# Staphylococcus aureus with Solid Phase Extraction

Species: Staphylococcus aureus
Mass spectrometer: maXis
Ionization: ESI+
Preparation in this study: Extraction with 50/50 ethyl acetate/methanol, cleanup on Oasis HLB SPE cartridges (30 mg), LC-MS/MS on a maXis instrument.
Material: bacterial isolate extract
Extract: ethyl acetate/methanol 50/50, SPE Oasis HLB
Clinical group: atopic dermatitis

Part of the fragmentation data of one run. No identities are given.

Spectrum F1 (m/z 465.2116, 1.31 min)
{"mz": [159.0883,184.9461,188.0676,189.0822,205.0974,206.1074,209.0717,367.0232,424.2390,463.2110], "intensity": [17.20,9.91,55.66,22.16,100.00,26.83,12.24,10.50,7.29,16.04]}

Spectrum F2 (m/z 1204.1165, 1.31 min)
{"mz": [228.0802,249.0584,283.1020,284.1025,485.0998,511.0812,809.6122,943.8832,943.9847,944.9861], "intensity": [7.25,5.91,99.76,22.81,7.92,6.85,6.31,8.19,100.00,13.56]}

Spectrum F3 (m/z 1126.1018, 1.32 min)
{"mz": [188.0693,189.0733,205.0950,206.1011,922.0109,923.0138], "intensity": [48.78,7.36,100.00,9.42,40.16,6.09]}

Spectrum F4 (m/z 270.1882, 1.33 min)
{"mz": [112.0856,146.8097,165.1576,186.0759,211.1451,235.2010,253.1664,270.1860], "intensity": [29.64,16.37,21.68,31.42,90.72,15.93,12.83,100.00]}

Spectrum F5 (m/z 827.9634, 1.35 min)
{"mz": [188.0568,205.0957,256.9178,357.9052,467.8997,540.0270,622.0267,623.0308,825.9660,827.9617], "intensity": [14.71,46.17,13.61,13.15,10.96,18.63,73.39,12.83,100.00,35.99]}

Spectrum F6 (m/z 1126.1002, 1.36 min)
{"mz": [188.0686,189.0681,205.0948,206.0998,922.0074], "intensity": [42.48,5.90,100.00,18.21,21.98]}

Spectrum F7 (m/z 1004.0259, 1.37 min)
{"mz": [83.0221,394.1437,526.0408,567.0577,677.9040,789.9651,923.0009,943.9930,944.9865,945.9863], "intensity": [8.28,6.14,10.82,6.01,5.07,7.61,5.47,100.00,11.88,6.54]}

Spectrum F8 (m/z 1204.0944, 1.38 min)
{"mz": [227.0789,279.1918,283.0468,283.1018,284.1051,285.1155,944.0072,945.0109,999.0836,1019.9474], "intensity": [16.72,13.13,6.84,100.00,50.73,6.84,62.79,43.90,7.01,7.01]}

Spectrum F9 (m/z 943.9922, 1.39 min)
{"mz": [188.0683,249.0566,341.9329,374.0378,565.9807,657.9576,661.0043,663.2758,714.1296,943.9948], "intensity": [3.81,3.05,3.63,2.58,5.68,3.28,3.92,2.81,2.87,100.00]}

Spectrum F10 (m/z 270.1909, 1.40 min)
{"mz": [183.1444,186.0717,211.1464,214.1564,233.0055,244.0595,246.9980,251.2382,253.1710,270.1890], "intensity": [6.51,19.15,13.02,8.81,11.49,25.66,22.22,27.59,14.94,100.00]}

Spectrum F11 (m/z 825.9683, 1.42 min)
{"mz": [188.0736,245.8915,319.9223,469.9102,581.9500,622.0251,622.9975,693.9677,694.9363,825.9642], "intensity": [14.65,21.83,9.30,8.73,11.55,38.60,9.16,14.22,9.01,100.00]}

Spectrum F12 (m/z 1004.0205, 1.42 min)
{"mz": [249.0532,373.7682,385.8450,639.9907,943.7795,943.8671,943.9945,944.9941,945.0410,945.9722], "intensity": [6.77,9.09,6.94,8.59,6.94,8.43,100.00,14.38,17.03,9.09]}

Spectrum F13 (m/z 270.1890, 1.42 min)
{"mz": [96.0912,166.1206,168.0459,183.1510,211.1322,211.2023,229.2103,236.1073,248.0023], "intensity": [58.63,54.01,48.27,82.74,100.00,45.99,58.63,62.08,65.53]}

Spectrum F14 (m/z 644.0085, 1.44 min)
{"mz": [228.8994,272.9431,296.8470,435.3425,551.1686,553.9962,641.3085,644.0081], "intensity": [11.66,9.29,8.86,11.66,11.23,7.99,5.18,100.00]}

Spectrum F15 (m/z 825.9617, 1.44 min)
{"mz": [245.8847,264.8925,337.8966,339.8947,581.9319,622.0244,623.0197,692.6874,693.9426,825.9609], "intensity": [11.15,10.05,24.96,10.83,18.21,17.58,10.05,10.52,16.02,100.00]}

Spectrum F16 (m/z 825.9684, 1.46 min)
{"mz": [227.8924,229.9431,244.8763,245.8826,335.9009,337.8957,355.9326,549.7019,581.8687,825.9676], "intensity": [10.35,7.90,8.48,8.76,9.34,9.63,9.48,8.04,8.19,100.00]}

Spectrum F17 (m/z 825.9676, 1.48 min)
{"mz": [209.0627,245.8929,263.9016,288.9475,337.8987,467.9805,470.9036,626.3340,695.9367,825.9666], "intensity": [4.96,6.93,8.71,4.87,5.99,5.24,5.15,5.24,6.84,100.00]}

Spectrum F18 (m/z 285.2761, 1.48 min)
{"mz": [85.1010,110.0721,128.0845,129.1003,139.1123,178.1687,212.1131,248.2415,257.1252], "intensity": [79.31,70.11,50.57,37.93,80.46,42.53,57.47,51.72,100.00]}

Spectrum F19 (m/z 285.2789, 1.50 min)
{"mz": [110.0684,116.0711,123.1131,131.0984,149.1304,173.1546,212.1159,226.1167,283.0962,285.2821], "intensity": [38.00,40.92,37.41,34.49,26.31,30.39,49.67,23.96,25.14,100.00]}

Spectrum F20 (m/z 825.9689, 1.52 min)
{"mz": [169.9583,245.8913,263.8980,315.9051,337.8863,339.9027,377.8913,561.9265,581.9467,825.9670], "intensity": [6.54,13.32,15.16,6.90,9.12,6.78,7.52,6.78,11.35,100.00]}

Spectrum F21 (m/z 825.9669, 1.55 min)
{"mz": [151.9468,245.8898,263.8947,265.8754,467.9241,469.9124,470.8997,581.9480,693.9484,825.9636], "intensity": [13.12,13.12,13.49,13.87,12.02,21.63,12.57,11.09,18.66,100.00]}

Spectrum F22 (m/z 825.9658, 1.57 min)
{"mz": [254.9298,298.1080,307.8717,467.9128,471.9036,611.9277,693.9398,813.5770,821.9866,825.9658], "intensity": [5.29,5.50,8.35,8.15,7.23,5.40,19.86,5.29,6.01,100.00]}

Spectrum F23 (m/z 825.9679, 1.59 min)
{"mz": [236.9623,252.9314,299.9434,357.9007,370.9709,456.0804,581.9318,583.9357,693.9611,825.9612], "intensity": [9.62,10.57,11.20,11.99,9.15,12.62,13.40,18.30,11.04,100.00]}

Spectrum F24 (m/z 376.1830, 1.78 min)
{"mz": [110.0732,114.0571,136.0740,168.0271,195.0127,233.1264,234.1134,261.1210,355.1906,358.1655], "intensity": [17.83,13.95,32.93,17.05,15.11,64.75,18.60,100.00,13.56,16.28]}

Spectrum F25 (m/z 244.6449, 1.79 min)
{"mz": [85.0649,104.0407,115.0826,120.0786,129.1035,130.0816,147.1125,217.1315,226.1581,243.1165], "intensity": [37.28,28.11,32.42,82.16,34.58,28.11,34.06,100.00,36.77,35.67]}

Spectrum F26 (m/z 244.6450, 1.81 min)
{"mz": [104.0503,115.0851,129.0995,143.0721,189.1281,201.1186,209.1297,217.1291,218.1321,226.1576], "intensity": [27.69,27.18,69.19,27.69,23.59,24.10,22.56,100.00,41.01,25.12]}

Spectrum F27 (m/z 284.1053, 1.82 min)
{"mz": [95.0844,97.0632,120.0791,131.1052,153.0385,170.0606,179.1746,224.0156,243.2342,265.2549], "intensity": [63.09,50.50,65.04,66.04,63.09,53.39,51.45,53.39,42.72,100.00]}

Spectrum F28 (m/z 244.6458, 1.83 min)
{"mz": [84.0787,120.0778,121.0917,129.1009,130.0754,130.0854,211.0575,217.1330,226.1559,227.1301], "intensity": [13.06,11.25,13.46,35.55,11.25,13.66,14.47,100.00,14.26,17.27]}

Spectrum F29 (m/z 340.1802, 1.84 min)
{"mz": [84.0441,109.0808,110.0730,155.0898,221.0948,244.1295,266.1187,271.1837,288.1082,323.1440], "intensity": [15.52,14.26,20.54,17.82,13.83,100.00,39.21,13.42,23.90,27.25]}

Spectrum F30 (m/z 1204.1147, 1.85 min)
{"mz": [283.1023,494.5700,510.2583,664.8845,827.8746,862.8022,943.9928,944.9917,945.9888,997.9401], "intensity": [100.00,9.44,10.60,7.13,9.25,11.37,83.25,12.14,11.94,7.71]}

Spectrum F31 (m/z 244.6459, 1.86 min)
{"mz": [84.0813,120.0795,130.0532,130.0807,147.1135,190.0821,217.1322,218.1341,226.1525,227.1510], "intensity": [72.23,29.67,28.12,38.67,32.79,28.12,100.00,39.06,61.31,33.58]}

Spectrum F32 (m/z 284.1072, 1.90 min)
{"mz": [111.0763,163.1459,185.1644,192.0877,199.0954,247.2429,265.2283,265.2437,266.2365,284.1057], "intensity": [65.61,41.82,72.17,47.55,36.08,44.27,43.44,50.83,54.94,100.00]}

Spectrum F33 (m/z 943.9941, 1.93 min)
{"mz": [247.9635,283.1180,340.3350,368.4005,411.9445,576.6106,601.9502,710.2949,921.9894,943.9960], "intensity": [10.11,12.02,18.90,11.07,8.01,9.74,8.59,10.69,10.69,100.00]}

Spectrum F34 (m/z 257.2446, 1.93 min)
{"mz": [84.0421,107.0836,163.1434,169.1438,173.1579,181.0759,197.1187,219.2153,229.0768,257.2422], "intensity": [13.78,16.30,16.04,11.03,15.28,13.54,25.07,12.03,12.03,100.00]}

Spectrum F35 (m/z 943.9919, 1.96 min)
{"mz": [283.1112,323.1049,518.0065,535.0701,635.2537,647.0877,677.9606,688.1481,939.5493,943.9868], "intensity": [16.92,11.28,5.64,14.61,6.67,6.41,11.79,5.38,10.77,100.00]}

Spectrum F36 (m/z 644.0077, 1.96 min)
{"mz": [197.0954,224.0193,261.1228,381.2097,432.1554,564.0121,606.9668,642.3293,642.3927,644.0079], "intensity": [32.06,15.83,17.76,17.76,19.30,12.35,19.30,11.20,14.28,100.00]}

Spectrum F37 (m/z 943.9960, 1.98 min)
{"mz": [297.1190,324.1060,335.0569,339.2202,418.1406,541.1382,624.2804,789.9899,901.9856,943.9891], "intensity": [7.75,11.73,7.35,8.55,8.95,10.14,7.56,7.95,8.55,100.00]}

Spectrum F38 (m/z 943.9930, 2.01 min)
{"mz": [283.1046,299.0729,325.0564,419.2342,428.0287,429.1546,435.1912,437.0261,563.9589,943.9813], "intensity": [8.40,9.35,6.97,8.72,10.30,5.39,6.50,5.55,5.39,100.00]}

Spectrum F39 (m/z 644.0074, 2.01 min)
{"mz": [133.1022,183.0866,243.1352,283.1056,299.1760,363.0306,381.1879,423.1216,642.2832,644.0040], "intensity": [22.61,11.15,17.20,36.30,12.74,21.66,9.88,6.05,16.88,100.00]}

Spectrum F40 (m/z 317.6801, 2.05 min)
{"mz": [129.1025,136.0734,147.1103,183.1424,227.0985,244.1278,244.1647,245.1725,255.1057,300.1696], "intensity": [52.00,88.96,18.07,19.89,49.61,100.00,89.94,19.68,32.52,39.55]}

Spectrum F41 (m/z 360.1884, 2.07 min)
{"mz": [116.0727,130.1039,217.1362,224.1712,226.1100,245.1267,246.1300,263.1444,318.9839,360.1840], "intensity": [22.97,28.37,32.76,18.92,22.63,45.61,20.95,24.33,19.59,100.00]}

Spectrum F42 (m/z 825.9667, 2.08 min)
{"mz": [225.9304,243.8672,251.9407,263.9004,312.8878,315.8936,337.8889,531.0656,693.9598,825.9606], "intensity": [10.21,10.05,12.72,12.56,8.95,9.42,8.79,8.95,16.02,100.00]}

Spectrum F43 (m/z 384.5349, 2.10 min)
{"mz": [110.0743,183.1465,217.1135,235.1132,249.0989,250.1029,266.1198,268.1695,314.1682,363.1790], "intensity": [39.06,39.06,55.37,57.96,59.67,42.48,100.00,72.12,61.38,32.62]}

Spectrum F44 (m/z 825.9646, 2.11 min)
{"mz": [288.9348,358.8915,379.0194,449.9530,469.9179,581.9274,582.9114,582.9370,693.9750,825.9677], "intensity": [26.03,33.01,20.31,20.95,20.63,26.66,26.03,22.85,25.07,100.00]}

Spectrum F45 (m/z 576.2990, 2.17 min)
{"mz": [217.1163,218.1194,229.1551,235.1170,249.0936,266.1222,314.1718,315.1699,363.1722,576.2945], "intensity": [64.21,10.58,13.44,25.71,14.40,24.90,100.00,16.60,27.12,31.23]}

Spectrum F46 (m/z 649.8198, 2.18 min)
{"mz": [205.1134,217.1225,221.1054,285.1054,304.1103,310.1424,314.1728,349.1612,460.2203,649.8170], "intensity": [13.93,14.34,24.89,21.52,19.62,14.14,100.00,14.14,14.14,14.98]}

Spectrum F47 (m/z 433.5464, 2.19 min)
{"mz": [101.0725,120.0713,217.1156,235.1176,285.1102,296.1530,314.1699,329.1410,332.1380,349.1597], "intensity": [36.06,21.48,100.00,19.01,23.95,28.39,28.39,20.00,23.21,53.32]}

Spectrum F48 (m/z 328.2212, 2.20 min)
{"mz": [116.0677,120.0805,183.1434,185.1668,211.1441,213.1580,229.1508,230.1554,326.2110,328.2177], "intensity": [100.00,36.30,76.17,36.30,46.44,45.53,32.45,34.52,31.54,63.67]}

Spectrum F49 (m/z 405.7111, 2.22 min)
{"mz": [136.0724,147.0402,147.0775,222.1133,239.1541,244.1255,258.1591,385.2216,403.1539,404.1698], "intensity": [56.10,34.18,47.27,25.73,35.86,59.47,51.46,27.42,100.00,84.38]}

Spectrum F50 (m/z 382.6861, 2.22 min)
{"mz": [183.1414,197.1329,215.1367,217.1210,235.1177,266.1274,268.1697,272.1539,314.1686,315.1529], "intensity": [30.64,35.30,100.00,74.51,38.96,45.58,33.81,44.12,34.06,37.01]}

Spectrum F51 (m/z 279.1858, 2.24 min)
{"mz": [84.0469,84.0702,116.0685,117.0675,185.1601,210.1575,226.1110,229.1495,229.1700,244.1361], "intensity": [12.40,14.34,100.00,23.84,12.02,20.54,12.02,15.89,12.60,13.95]}

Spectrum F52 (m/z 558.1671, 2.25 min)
{"mz": [186.1208,217.1151,230.1484,245.1151,294.1783,329.2132,369.2421,407.2782,424.2928,558.1694], "intensity": [29.87,70.14,59.75,100.00,25.50,25.89,25.89,26.29,25.50,35.45]}

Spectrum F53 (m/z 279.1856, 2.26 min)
{"mz": [116.0729,129.1034,130.0447,136.0721,137.0688,168.1140,183.1481,245.1325,256.0920,262.0614], "intensity": [100.00,44.65,25.44,21.42,24.11,27.69,25.44,21.88,24.11,21.88]}

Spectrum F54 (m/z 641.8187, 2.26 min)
{"mz": [196.0875,203.0943,217.1178,235.1216,252.0821,269.1051,314.1707,363.1721,397.1670,641.8152], "intensity": [14.61,11.57,75.88,36.43,17.74,57.67,100.00,21.45,21.91,25.15]}

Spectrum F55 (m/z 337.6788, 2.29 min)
{"mz": [116.0673,136.0574,136.0720,143.0840,143.1162,144.1173,147.0762,171.1124,244.1272,279.1201], "intensity": [81.15,20.00,22.85,19.43,30.00,31.15,50.00,56.84,100.00,19.71]}

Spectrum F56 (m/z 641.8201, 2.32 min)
{"mz": [203.1416,217.1158,235.1140,269.1064,294.1227,300.1594,314.1645,363.1864,477.2651,573.3068], "intensity": [23.19,94.58,35.86,61.57,32.96,26.10,100.00,41.31,24.28,32.62]}

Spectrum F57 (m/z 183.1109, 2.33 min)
{"mz": [112.0635,113.9615,124.0283,127.1205,128.0787,148.9633,155.1127,159.9698,178.9786,183.1085], "intensity": [7.53,8.87,7.12,8.87,9.81,6.05,33.47,22.85,8.06,100.00]}

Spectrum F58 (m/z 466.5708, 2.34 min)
{"mz": [110.0698,166.0516,167.0528,181.0934,235.0837,235.1165,265.1178,267.1266,309.1575,363.1909], "intensity": [18.16,100.00,17.42,12.72,12.82,11.86,20.51,13.57,12.07,20.19]}

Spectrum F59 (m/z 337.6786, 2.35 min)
{"mz": [130.0495,143.1165,144.1195,171.1101,227.1010,233.1276,244.1274,245.1267,261.1270,268.1577], "intensity": [5.83,58.50,6.31,51.66,14.88,11.70,100.00,15.21,5.76,5.22]}

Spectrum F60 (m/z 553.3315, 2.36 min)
{"mz": [136.0486,166.0005,233.0739,235.1149,244.0912,244.1286,245.1111,246.1157,258.1131,508.3188], "intensity": [6.00,6.28,6.65,6.93,6.75,94.58,100.00,12.28,5.81,5.81]}
